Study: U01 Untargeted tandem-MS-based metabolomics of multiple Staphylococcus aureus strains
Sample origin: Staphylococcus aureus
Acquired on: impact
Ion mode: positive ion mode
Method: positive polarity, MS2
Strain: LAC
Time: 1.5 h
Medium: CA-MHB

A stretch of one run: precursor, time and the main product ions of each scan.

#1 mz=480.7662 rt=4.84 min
217.1321:100 245.1259:94 226.1163:93 136.0740:79 155.0798:71 183.1461:66 325.1845:65 235.1435:64 169.1328:58 244.1293:57 399.2045:51 229.1515:48 211.1435:41 110.0694:36 197.1272:35 185.1642:35 337.2199:35 454.2692:31 115.0852:28 263.1371:28 365.2246:27 120.0764:26 212.1437:22 86.0945:20 254.1505:20 218.1335:19 240.1664:19 360.1839:18

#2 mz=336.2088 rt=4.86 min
120.0798:100 171.1516:60 195.1064:34 199.1391:28 217.1290:21 169.1346:19 121.0748:19 126.0571:19 103.0487:17 98.0632:16 167.1190:14 230.1090:9 315.6934:9 182.1156:8 183.1378:8 132.0978:8 323.1476:8 135.1105:8 245.1177:8 110.0769:8 279.1657:8 235.1064:7 277.1476:7 129.0940:7 207.1293:7 283.1469:7 216.0769:7 249.1293:7

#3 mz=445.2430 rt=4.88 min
136.0735:100 229.1537:61 217.1337:51 155.0793:38 245.1300:25 235.1383:23 286.1718:17 383.2122:16 383.2414:14 137.0774:13 127.0854:12 399.2034:11 120.0772:10 230.1628:7 218.1308:7 263.1422:7 183.1481:6 302.1443:6 400.1940:4 261.1196:4 252.1319:4 337.2245:4 246.1405:4 156.0852:4 371.2167:4 384.2435:3 236.1435:3 287.1777:3

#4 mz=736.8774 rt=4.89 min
213.1216:100 183.1475:28 212.0983:25 229.1548:21 217.1322:19 211.1426:18 215.1388:17 328.2190:16 496.3094:16 244.1254:16 230.1123:15 116.0687:13 245.1252:12 360.1898:11 217.0872:11 214.1208:10 169.1311:10 167.0774:9 534.2195:9 539.3198:9 226.1212:8 638.3372:8 326.2062:8 229.1203:8 325.1823:7 620.3480:7 647.3069:7 409.2513:7

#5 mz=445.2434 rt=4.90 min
136.0735:100 229.1527:68 217.1317:53 245.1264:32 155.0794:32 235.1416:31 286.1740:21 383.2272:19 399.2011:14 127.0847:13 230.1561:9 120.0784:9 137.0771:9 263.1360:8 218.1353:7 302.1490:6 183.1460:5 246.1298:5 254.1486:4 252.1336:4 337.2227:4 233.1289:4 261.1223:4 384.2281:3 119.0476:3 287.1776:3 400.2032:3 236.1449:3

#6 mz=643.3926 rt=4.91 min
244.1274:100 229.1523:38 325.1844:35 226.1162:23 245.1255:19 438.2685:17 147.0739:17 217.1303:15 197.1271:15 634.3923:15 351.2018:13 227.1015:12 183.1475:12 169.1317:11 185.1635:10 535.3222:10 213.1586:7 326.1863:7 297.1900:6 268.1628:6 521.3054:6 310.2090:6 387.2386:6 266.1098:6 230.1566:5 215.1371:5 410.2776:5 409.2831:5

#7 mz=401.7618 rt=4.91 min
251.1497:100 110.0692:74 223.1553:50 166.0577:48 234.1240:43 364.2418:28 229.1627:23 178.1334:20 229.1407:19 211.1366:18 376.1993:16 233.1369:15 252.1567:15 183.1469:14 138.0630:11 86.0938:11 365.2356:11 111.0724:10 206.1317:9 319.2258:8 279.1374:8 224.1562:8 190.1333:7 261.1438:7 348.2135:7 230.1635:6 120.0767:6 377.1944:6

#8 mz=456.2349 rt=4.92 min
136.0849:100 235.1506:32 235.1326:28 229.1720:26 229.1377:25 120.0700:19 217.1114:19 120.0903:18 245.1300:17 405.1841:15 439.1629:15 439.2451:15 137.0677:15 292.1170:14 439.1954:14 292.1518:13 405.2552:13 155.0822:12 229.1110:11 383.2540:11 286.1983:11 263.1239:10 399.1852:10 342.1646:9 383.1949:9 286.1518:7 393.1903:7 199.0984:7

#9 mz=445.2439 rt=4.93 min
136.0739:100 229.1526:69 217.1321:48 245.1287:35 155.0790:32 235.1431:31 286.1752:24 383.2265:24 399.2008:16 127.0847:13 137.0761:11 230.1564:10 263.1407:10 218.1358:9 120.0779:8 183.1480:6 246.1327:6 302.1514:5 252.1303:4 337.2235:4 384.2382:4 287.1853:4 119.0466:4 261.1261:4 233.1270:4 371.1994:4 400.2094:4 270.1459:3

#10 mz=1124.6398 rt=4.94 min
926.4996:100 1124.6377:90 781.4601:53 927.5031:52 583.3240:38 782.4630:24 928.5076:14 584.3269:13 455.2639:11 472.2401:9 344.1810:9 653.4048:8 342.1803:8 682.3948:5 783.4673:5 454.2288:4 585.3291:4 654.4040:4 555.3310:4 456.2689:3 486.2719:3 929.5068:3 909.4766:2 199.1433:2 829.4443:2 473.2450:2 753.4702:2

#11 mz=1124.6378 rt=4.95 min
926.4983:100 1124.6364:75 781.4597:56 927.5003:55 583.3223:37 782.4628:25 928.5038:15 584.3257:12 455.2631:10 472.2382:10 344.1798:9 653.4007:9 342.1797:7 783.4655:6 682.3918:5 454.2274:4 654.4036:4 585.3263:4 555.3286:3 472.2891:3 456.2664:3 929.5067:3 486.2706:2 829.4450:2 753.4662:2 909.4763:2 683.3951:2

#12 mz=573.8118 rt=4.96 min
474.7419:100 171.1475:90 344.1796:71 227.1011:68 455.2623:62 199.1059:53 342.1803:52 475.2430:51 245.1252:46 217.1310:37 472.2894:34 199.1431:32 426.2154:30 229.1169:27 427.2688:27 120.0790:25 456.2673:20 195.1111:18 326.1711:18 358.2116:17 555.3320:17 486.2681:16 343.1845:16 475.7440:16 345.1815:15 426.7180:15 118.0842:13 292.1624:13

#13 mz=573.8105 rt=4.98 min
171.1473:100 474.7408:78 455.2635:74 227.1010:70 344.1799:67 342.1797:65 199.1061:53 245.1260:52 217.1319:45 475.2426:37 472.2892:36 426.2156:35 199.1414:35 229.1167:34 120.0783:31 427.2689:30 456.2657:25 555.3292:23 358.2089:21 195.1110:19 475.7429:18 326.1678:18 486.2671:17 426.7166:16 343.1819:14 247.1266:14 425.2122:13 473.2950:12

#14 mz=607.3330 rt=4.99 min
230.1128:100 337.2274:35 213.0824:24 365.2215:21 252.1374:20 183.1469:20 245.1326:19 155.0804:18 185.1640:17 136.0775:17 213.1651:17 229.1545:16 217.1302:13 231.1129:10 399.1905:9 120.0809:8 211.1441:7 261.1286:7 581.3482:7 408.1723:7 338.2072:7 478.2553:6 212.1016:6 473.2797:6 594.3057:6 133.0629:6 186.1662:6 240.1599:6

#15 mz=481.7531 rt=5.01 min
120.0781:100 227.1013:74 217.1312:59 245.1257:34 199.1071:28 223.1066:25 326.1690:22 471.2246:20 298.1736:14 171.1089:10 228.1012:10 121.0799:8 143.1163:8 110.0676:7 219.1448:7 223.1493:7 229.1517:6 268.1640:6 226.1173:6 224.1082:6 183.1491:6 141.1029:6 183.1098:5 397.2040:5 244.1294:5 316.1631:5 327.1754:5 218.1350:5

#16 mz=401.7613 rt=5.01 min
251.1495:100 223.1520:38 229.1516:35 166.0583:31 364.2327:30 249.0966:22 234.1219:19 376.1949:19 110.0692:16 183.1467:15 279.1459:14 362.1793:13 252.1490:12 211.1435:12 221.0993:12 233.1382:12 178.1321:11 261.1333:11 365.2379:9 116.0706:7 230.1569:7 138.0634:5 377.2025:5 111.0694:4 136.0771:4 224.1573:4 206.1295:4 86.0919:4

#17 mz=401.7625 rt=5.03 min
251.1493:100 110.0685:45 223.1536:38 229.1526:37 364.2279:36 166.0585:34 234.1233:30 376.1980:25 279.1411:20 233.1385:19 261.1346:17 178.1311:16 249.0949:13 138.0650:11 183.1478:10 211.1417:9 221.1066:8 365.2307:7 250.0990:7 190.1355:6 86.0963:6 235.1286:6 224.1510:6 252.1533:6 346.2246:6 362.1845:6 363.1829:5 206.1283:5

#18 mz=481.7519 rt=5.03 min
120.0781:100 227.1029:61 217.1331:56 245.1293:41 223.1068:39 199.1055:31 326.1675:30 183.1484:22 471.2250:17 374.1682:17 136.0717:16 121.0813:16 298.1641:15 110.0681:14 169.0909:13 229.1522:13 211.1424:11 299.1697:11 252.1399:10 171.1094:9 327.1689:9 223.1528:9 425.2248:8 251.1434:8 143.1193:8 200.1076:8 218.1376:8 228.1198:7

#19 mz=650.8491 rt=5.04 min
230.1122:100 201.1212:33 229.1519:26 337.2227:23 365.2176:21 173.1266:20 183.1477:18 244.1278:17 300.1905:16 213.0837:15 245.1257:14 231.1155:13 594.3259:13 155.0816:13 252.1316:12 211.1425:12 217.1344:11 263.1405:9 235.1412:7 212.1035:7 261.1231:6 609.3372:6 147.0755:6 136.0738:6 338.2274:5 399.2023:5 581.3467:5 215.1390:5

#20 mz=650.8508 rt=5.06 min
230.1122:100 201.1221:48 183.1473:34 337.2210:31 365.2176:23 229.1559:23 217.1348:22 173.1283:21 213.0879:20 300.1891:17 245.1210:17 155.0798:16 244.1255:14 136.0749:13 211.1450:11 609.3359:10 252.1369:10 231.1171:10 230.1522:9 263.1397:9 240.1669:9 594.3260:9 186.1255:8 235.1342:8 227.1037:7 120.0776:7 215.1408:7 212.1009:7

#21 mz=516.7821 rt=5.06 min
110.0691:100 116.0689:100 171.0758:97 219.0821:71 348.1983:64 183.1490:56 392.2288:50 211.1403:48 251.1466:42 223.1502:37 279.1440:32 153.0646:30 120.0770:27 229.1540:27 461.2869:27 247.0772:24 342.1803:23 245.1198:22 227.1023:22 233.1365:20 217.1335:20 261.1336:18 126.0529:17 136.0739:17 252.1492:15 199.1021:14 111.0677:14 104.0511:14

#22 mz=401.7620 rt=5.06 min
251.1489:100 229.1552:38 234.1218:34 223.1524:33 110.0698:32 362.1762:28 166.0598:24 364.2302:24 183.1493:23 233.1354:18 249.0947:18 211.1396:17 116.0685:16 221.1029:16 376.1964:16 279.1477:16 334.1917:16 252.1483:14 261.1335:12 197.1240:10 205.1372:10 363.1905:9 287.1954:9 190.1282:9 206.1208:7 310.1615:7 346.2376:6 250.0976:6

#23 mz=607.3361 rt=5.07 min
229.1516:100 230.1089:75 217.1316:58 337.2233:45 183.1479:41 211.1419:38 365.2166:34 244.1305:34 245.1238:33 212.1018:33 155.0785:29 583.3256:27 231.0984:26 231.1113:25 263.1374:24 120.0799:24 399.2019:23 329.1831:23 136.0730:22 261.1195:22 201.1247:21 213.0856:21 185.1625:21 155.1122:19 213.1607:19 227.1005:19 233.1256:19 215.1388:18

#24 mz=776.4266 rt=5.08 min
245.1123:100 583.3228:29 230.1116:22 725.4203:20 455.2649:13 296.1945:12 584.3286:11 331.1602:11 707.4072:11 197.1267:10 246.1145:10 342.1802:9 626.3551:9 355.1612:7 397.2440:7 726.4214:7 395.2649:6 527.2838:6 169.1331:5 555.3315:5 215.1386:5 496.3117:5 472.2856:5 708.4061:5 608.3399:5 486.2710:5 298.1736:5 217.1329:4

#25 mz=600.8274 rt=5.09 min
329.1820:100 337.2218:88 365.2171:83 212.1015:82 245.1262:72 217.1314:69 183.1481:69 136.0744:62 155.0797:50 235.1446:50 312.1545:49 344.1779:48 232.1258:44 252.1327:44 583.3234:43 399.2007:39 227.1037:35 199.1038:33 263.1394:32 215.1019:31 213.0856:27 338.2265:27 330.1776:27 211.1423:26 342.1754:26 233.1233:24 266.1472:24 197.1272:24

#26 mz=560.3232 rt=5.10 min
455.2662:100 342.1809:84 344.1806:74 199.1063:70 227.1016:69 245.1250:62 171.1479:59 217.1330:56 472.2892:44 229.1168:39 427.2686:38 226.1160:34 120.0783:30 358.2104:28 326.1704:24 555.3284:24 229.1524:22 199.1404:22 195.1122:20 197.1290:20 486.2633:20 183.1104:18 167.1145:14 247.1276:14 84.0426:14 468.2416:14 211.1422:14 214.1398:14

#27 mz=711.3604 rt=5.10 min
229.1529:100 428.2142:83 244.1304:49 673.3345:49 245.1118:47 215.1374:43 331.1633:40 226.1151:34 429.2145:26 440.1970:26 201.1253:25 195.1096:24 217.0815:24 599.3147:23 278.1533:22 337.2266:21 183.1457:20 230.1559:20 227.1013:19 309.1626:19 583.3184:18 340.1629:18 332.1593:17 293.1266:17 199.1054:17 169.1322:16 326.2074:16 217.1331:16

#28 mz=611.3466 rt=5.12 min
245.1119:100 296.1955:30 197.1269:29 583.3219:23 455.2629:17 342.1797:17 395.2627:14 246.1166:11 169.1316:11 217.1311:10 427.2673:10 201.1224:8 584.3286:7 492.3167:7 472.2909:6 120.0777:6 343.1841:6 486.2717:6 297.1981:6 456.2696:6 183.1479:5 195.1098:5 555.3270:5 173.1262:5 227.1008:5 355.1612:5 367.2687:4 358.2078:4

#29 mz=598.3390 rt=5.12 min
329.1817:100 217.1344:79 337.2208:73 583.3297:69 365.2147:64 245.1243:63 183.1486:59 227.1040:55 171.1113:55 143.1142:54 136.0730:52 344.1826:51 120.0789:44 342.1839:44 155.0818:43 199.1068:43 455.2647:42 235.1434:41 584.3231:36 229.1133:35 212.1027:31 252.1308:31 266.1489:28 456.2633:24 263.1385:24 169.1324:23 232.1269:23 330.1801:21

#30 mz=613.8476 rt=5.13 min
245.1127:100 197.1265:34 296.1958:32 583.3242:23 342.1801:21 455.2640:19 169.1322:16 395.2648:15 246.1160:13 201.1213:12 120.0788:9 427.2690:9 217.1319:9 584.3281:9 472.2904:8 492.3155:7 355.1604:6 198.1298:6 195.1119:5 212.1019:5 555.3328:5 209.0918:5 183.1472:5 227.1026:5 456.2684:5 393.2473:5 343.1819:5 173.1267:5

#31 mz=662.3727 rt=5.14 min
245.1114:100 397.2415:19 496.3118:19 583.3250:17 298.1756:17 229.1537:14 455.2623:13 342.1790:12 246.1162:10 197.1273:9 296.1962:8 120.0784:7 199.1059:6 584.3240:6 427.2707:6 169.1322:6 398.2451:6 593.3644:5 355.1621:5 476.2606:5 497.3132:5 297.1868:4 369.2499:4 555.3283:4 227.1029:4 472.2914:4 101.0683:4 244.1264:4

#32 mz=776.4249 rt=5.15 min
245.1114:100 583.3208:29 230.1118:21 725.4175:19 246.1159:16 296.1958:14 331.1603:13 584.3247:12 707.4119:11 395.2637:10 455.2639:10 197.1272:10 342.1795:9 726.4213:8 229.1526:8 472.2901:8 626.3447:7 215.1385:7 496.3109:7 244.1274:6 530.2951:6 169.1306:6 397.2442:6 708.4008:5 527.2822:5 555.3217:5 217.1299:5 355.1588:5

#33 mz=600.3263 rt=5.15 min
263.1394:100 245.1157:95 329.1819:94 217.1318:93 337.2226:91 183.1469:84 365.2189:84 235.1430:64 583.3228:61 136.0741:61 212.1013:59 227.1001:57 344.1824:46 199.1066:46 120.0781:46 229.1538:46 155.0781:44 512.2839:42 169.1332:40 171.1111:37 342.1770:37 399.2011:36 252.1371:30 366.2184:29 312.1555:29 240.1658:28 211.1422:27 338.2257:27

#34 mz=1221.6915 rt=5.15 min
1221.6940:100 827.4279:59 828.4317:28 583.3237:18 977.5895:18 296.1981:13 978.5828:11 395.2656:10 455.2676:9 849.5212:9 584.3317:8 829.4388:7 1025.5648:7 781.4579:6 342.1800:6 492.3177:6 926.4909:5 367.2698:4 780.4641:4 229.1521:4 197.1270:4 1026.5682:3 1218.6357:3 682.3881:3 736.4359:3 428.2059:3 927.5032:3 230.1121:3

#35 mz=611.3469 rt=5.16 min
245.1114:100 197.1278:35 296.1947:24 583.3221:21 342.1803:21 169.1319:21 455.2624:16 217.1338:13 395.2657:12 246.1173:11 120.0779:10 227.1016:10 427.2707:10 183.1481:8 472.2963:8 201.1225:8 492.3224:8 229.1544:7 584.3292:7 171.1472:7 195.1121:7 393.2498:7 343.1871:6 555.3361:6 212.1004:6 211.1440:6 230.1150:6 355.1597:5

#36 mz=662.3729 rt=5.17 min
245.1123:100 229.1538:46 397.2423:26 244.1263:21 496.3127:20 583.3250:19 197.1242:18 169.1317:17 455.2633:14 211.1453:13 342.1803:13 298.1729:11 185.1648:10 183.1486:9 476.2619:8 110.0699:8 497.3171:8 227.1043:8 217.1324:8 363.1755:7 355.1588:7 246.1158:7 427.2710:6 251.1525:6 213.1593:6 556.3260:6 472.2916:6 230.1586:6

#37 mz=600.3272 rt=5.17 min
245.1213:100 217.1306:70 183.1457:63 136.0749:57 337.2218:52 155.0793:42 365.2164:39 263.1384:38 229.1511:38 215.0992:30 244.1262:28 343.1806:26 342.1811:25 213.0852:25 184.0751:25 212.1026:25 143.1168:24 227.1017:22 235.1424:21 197.1270:21 229.1173:20 441.2455:19 240.1693:19 329.1798:19 330.1671:18 171.1070:18 512.2875:18 232.1265:18

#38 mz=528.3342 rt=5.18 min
229.1531:100 183.1471:33 251.1485:31 215.1359:25 155.0781:24 120.0802:23 223.1551:23 245.1158:22 476.3002:17 136.0743:16 217.1338:16 127.0829:14 391.2029:13 504.2914:13 211.1432:13 110.0691:13 342.1752:12 197.1621:12 235.1481:12 461.2892:11 178.1301:10 421.2763:9 272.1526:9 284.1199:9 455.2652:8 169.1280:8 227.1031:8 224.1544:7

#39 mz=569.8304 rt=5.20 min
245.1144:100 244.1270:50 229.1526:41 342.1797:38 185.1621:37 455.2648:34 217.1330:34 213.1581:33 183.1474:24 358.1992:21 211.1429:19 427.2671:19 310.2088:17 120.0782:17 555.3287:17 227.0959:16 197.1242:16 472.2950:14 147.0716:13 199.1043:13 486.2679:12 136.0730:12 212.1393:11 343.1840:11 181.0940:11 195.1133:11 169.1333:10 243.1295:10

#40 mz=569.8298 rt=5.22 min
245.1150:100 342.1786:63 455.2616:57 213.1580:45 185.1621:37 120.0789:36 227.1009:33 217.1316:32 229.1530:30 427.2675:28 358.2018:27 171.1467:27 199.1068:25 472.2896:22 246.1233:21 195.1115:20 199.1418:19 456.2671:17 183.1455:17 555.3275:17 486.2662:16 211.1437:15 343.1829:15 167.1165:14 209.0918:14 244.1281:13 197.1277:13 243.1318:13

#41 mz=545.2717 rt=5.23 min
211.1067:100 116.0689:97 155.0811:55 233.1275:54 183.1472:40 136.0740:38 211.1408:38 229.1520:36 454.1944:35 110.0682:32 217.1344:30 325.1435:29 343.1574:27 279.1387:27 453.2050:24 348.2028:23 127.0840:23 261.1200:22 461.2801:22 223.1521:22 251.1452:19 245.1281:17 436.1788:17 284.1350:16 244.0930:16 141.1005:15 212.1078:15 342.1786:15

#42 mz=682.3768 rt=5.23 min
244.1275:100 229.1527:56 147.0741:42 215.1369:30 226.1534:30 245.1312:26 409.2390:25 183.1464:22 230.1127:21 217.1353:20 680.2972:19 155.0795:15 583.3226:13 217.0784:12 227.1040:11 383.2307:10 237.1585:10 286.1692:9 469.2293:9 622.0262:9 461.2929:9 216.1351:8 115.0886:8 410.2436:8 211.1420:8 169.1301:8 325.1818:8 246.1257:8

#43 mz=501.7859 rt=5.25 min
229.1531:100 217.1325:47 136.0738:45 155.0799:42 185.1635:39 213.1581:35 245.1271:34 383.2280:33 286.1740:19 261.1212:17 183.1476:17 120.0781:16 233.1279:13 127.0842:13 399.2014:12 230.1540:10 211.1447:10 218.1356:9 86.0929:9 358.2087:7 235.1417:6 302.1452:6 268.1638:6 251.1463:6 240.1687:6 408.1950:6 400.2018:6 287.1802:5

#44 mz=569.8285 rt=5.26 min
229.1531:100 245.1151:75 342.1837:64 213.1561:55 455.2651:52 226.1186:49 120.0788:41 185.1636:38 199.1053:32 227.1018:30 358.2010:28 217.1319:25 246.1220:25 209.0886:22 389.1807:22 472.2863:20 183.1475:20 197.1295:19 198.1196:18 136.0748:17 167.1152:17 233.1648:16 244.1278:16 502.2651:14 359.2045:14 195.1111:14 126.0509:14 314.1829:14

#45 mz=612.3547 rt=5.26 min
199.1423:100 171.1476:74 583.3224:74 344.1805:73 227.1011:58 199.1059:48 342.1811:40 455.2640:37 245.1245:31 229.1169:28 584.3262:25 427.2696:22 217.1322:22 472.2894:21 120.0784:18 555.3297:17 486.2717:15 358.2114:15 345.1836:14 456.2677:13 197.1270:12 200.1448:11 247.1264:11 298.2106:10 326.1689:10 195.1116:10 343.1841:8 454.2278:8

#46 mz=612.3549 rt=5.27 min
199.1422:100 171.1472:62 344.1804:62 583.3223:57 227.1006:50 199.1065:46 342.1801:41 455.2642:39 245.1259:30 229.1170:25 584.3262:21 217.1317:21 472.2921:19 427.2685:19 120.0785:18 195.1112:14 555.3279:13 358.2112:13 486.2686:13 200.1444:12 345.1833:12 456.2673:10 247.1275:10 326.1703:10 343.1841:10 298.2094:9 209.0914:8 172.1504:7

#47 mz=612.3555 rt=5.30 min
199.1431:100 171.1474:86 344.1815:72 583.3231:66 227.1007:64 199.1078:50 455.2646:47 342.1790:47 245.1235:41 217.1312:25 584.3279:24 229.1162:23 120.0780:22 427.2694:22 472.2919:20 358.2138:17 195.1118:17 197.1273:16 326.1732:15 486.2727:15 555.3306:14 247.1280:13 345.1824:12 456.2663:12 183.1105:11 169.1321:11 298.2111:11 343.1849:10

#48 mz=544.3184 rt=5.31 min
155.0800:100 116.0680:99 229.1560:87 110.0691:82 183.1481:67 211.1076:61 127.0837:61 173.1286:48 461.2845:47 348.2038:47 136.0735:46 217.1329:45 201.1190:43 279.1428:42 454.1928:37 383.2275:35 392.2283:34 211.1419:32 245.1286:31 261.1256:28 120.0800:27 233.1274:26 251.1468:25 453.2053:23 399.1991:23 300.1893:22 302.1528:22 223.1552:20

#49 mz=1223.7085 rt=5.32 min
1223.7067:100 926.5001:85 880.5290:59 927.5001:50 583.3222:42 881.5356:32 752.4692:21 455.2632:18 584.3262:15 342.1806:14 682.3895:14 472.2354:13 1025.5723:12 928.5027:12 344.1789:11 753.4709:10 882.5428:9 456.2625:8 1221.6952:7 244.1295:7 639.3803:7 1026.5728:6 245.1102:6 827.4441:6 555.3221:5 454.2250:5 473.2435:5 376.1906:5

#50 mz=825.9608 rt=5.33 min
344.1800:100 583.3254:47 227.1004:38 725.4184:36 230.1137:34 296.1961:24 199.1062:21 707.4102:20 331.1596:19 626.3501:18 345.1839:18 455.2668:16 726.4221:16 395.2633:14 197.1272:13 584.3313:13 229.1159:10 708.4048:10 342.1798:9 245.1262:9 397.2394:9 472.2437:8 608.3389:8 496.3124:7 430.2300:7 217.1313:7 298.1768:7 367.2698:7

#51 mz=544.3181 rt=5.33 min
116.0700:100 229.1539:80 155.0801:79 211.1078:70 454.1952:51 201.1210:50 127.0838:49 110.0693:48 173.1252:48 217.1314:46 183.1474:46 251.1498:45 348.1990:44 343.1596:39 383.2280:39 453.2108:38 136.0735:37 245.1259:36 233.1271:33 461.2907:31 342.1780:30 279.1411:30 392.2268:29 120.0785:28 211.1456:28 261.1262:27 286.1738:24 325.1538:22
